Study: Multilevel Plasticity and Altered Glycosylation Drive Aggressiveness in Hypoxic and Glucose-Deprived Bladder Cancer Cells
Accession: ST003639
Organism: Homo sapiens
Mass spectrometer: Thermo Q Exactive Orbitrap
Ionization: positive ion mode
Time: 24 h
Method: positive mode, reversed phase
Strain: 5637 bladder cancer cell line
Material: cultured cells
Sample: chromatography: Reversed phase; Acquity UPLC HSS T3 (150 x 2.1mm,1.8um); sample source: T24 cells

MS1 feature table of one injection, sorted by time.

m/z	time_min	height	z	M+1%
618.527	11.46	1.3e5	-	-
450.409	11.46	9.9e4	-	-
548.548	11.46	7.9e4	-	-
593.530	11.46	7.8e4	-	-
509.473	11.46	6.4e4	-	-
371.315	11.46	6.2e4	-	-
351.271	11.46	5.2e4	-	-
429.372	11.49	1.5e5	-	-
566.586	11.49	5.8e4	-	-
534.458	11.49	5.5e4	-	-
273.167	11.51	1.9e5	-	-
245.136	11.51	8.5e4	-	-
549.429	11.51	5.3e4	-	-
594.527	11.53	1.6e5	-	-
447.347	11.53	1.2e5	-	-
705.583	11.53	5.5e4	-	-
493.460	11.53	5.2e4	-	-
637.536	11.55	8.3e4	-	-
250.988	11.55	6.7e4	-	-
579.459	11.55	5.7e4	-	-
155.107	11.55	5.4e4	-	-
137.132	11.55	5.3e4	-	-
153.127	11.55	5.1e4	-	-
692.521	11.55	4.8e4	-	-
178.159	11.55	4.4e4	-	-
249.185	11.58	1.5e5	-	-
604.513	11.58	6.7e4	-	-
150.043	11.58	5.7e4	-	-
90.092	11.58	5.2e4	-	-
577.537	11.60	3.3e5	-	-
444.404	11.60	2.3e5	1	31
536.494	11.60	2.2e5	-	-
623.520	11.60	1.6e5	-	-
610.508	11.60	1.4e5	-	-
174.091	11.60	6.5e4	-	-
546.532	11.60	5.5e4	-	-
134.060	11.62	5.1e4	-	-
90.075	11.64	5.6e4	-	-
558.529	11.64	5.2e4	-	-
136.982	11.64	5.1e4	-	-
